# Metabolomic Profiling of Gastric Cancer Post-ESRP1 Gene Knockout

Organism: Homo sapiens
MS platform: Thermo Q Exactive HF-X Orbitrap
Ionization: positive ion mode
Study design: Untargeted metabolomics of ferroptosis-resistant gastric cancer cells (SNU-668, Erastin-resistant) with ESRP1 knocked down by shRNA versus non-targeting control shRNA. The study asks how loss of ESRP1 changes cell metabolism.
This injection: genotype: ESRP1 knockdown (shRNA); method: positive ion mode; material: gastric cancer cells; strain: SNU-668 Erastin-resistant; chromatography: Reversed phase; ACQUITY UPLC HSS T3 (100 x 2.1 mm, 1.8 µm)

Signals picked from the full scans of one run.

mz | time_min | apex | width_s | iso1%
73.065 | 0.39 | 2.1e6 | 25 | -
117.991 | 0.39 | 1.5e6 | 2 | -
99.081 | 0.39 | 1.0e6 | 25 | -
74.033 | 0.39 | 9.9e5 | 2 | -
285.153 | 0.39 | 8.3e5 | 24 | -
160.037 | 0.39 | 8.2e5 | 3 | -
129.020 | 0.40 | 1.2e7 | 3 | 7
82.014 | 0.40 | 1.0e7 | 3 | 13
171.066 | 0.40 | 8.2e6 | 3 | 16
129.040 | 0.40 | 8.2e6 | 3 | 12
123.040 | 0.40 | 8.1e6 | 3 | 11
73.532 | 0.40 | 7.5e6 | 3 | -
83.536 | 0.40 | 7.0e6 | 3 | -
145.034 | 0.40 | 6.9e6 | 2 | 11
102.092 | 0.40 | 6.1e6 | 2 | -
146.030 | 0.40 | 5.9e6 | 3 | 14
83.038 | 0.40 | 5.8e6 | 3 | -
111.010 | 0.40 | 5.3e6 | 3 | -
142.071 | 0.40 | 5.2e6 | 3 | 12
188.076 | 0.40 | 4.4e6 | 3 | 14
106.004 | 0.40 | 4.4e6 | 3 | -
148.051 | 0.40 | 4.4e6 | 3 | 10
123.014 | 0.40 | 3.2e6 | 3 | 13
103.561 | 0.40 | 3.1e6 | 3 | -
83.039 | 0.40 | 2.6e6 | 3 | -
163.045 | 0.40 | 2.5e6 | 3 | -
95.044 | 0.40 | 2.4e6 | 2 | -
118.035 | 0.40 | 2.4e6 | 3 | -
71.030 | 0.40 | 2.2e6 | 3 | -
101.025 | 0.40 | 2.1e6 | 3 | -
168.050 | 0.40 | 1.9e6 | 3 | -
94.546 | 0.40 | 1.8e6 | 3 | -
91.543 | 0.40 | 1.8e6 | 3 | -
207.107 | 0.40 | 1.8e6 | 3 | -
119.055 | 0.40 | 1.7e6 | 3 | -
91.045 | 0.40 | 1.7e6 | 3 | -
187.081 | 0.40 | 1.6e6 | 3 | -
142.035 | 0.40 | 1.4e6 | 3 | -
132.998 | 0.40 | 1.3e6 | 3 | -
117.040 | 0.40 | 1.3e6 | 3 | -
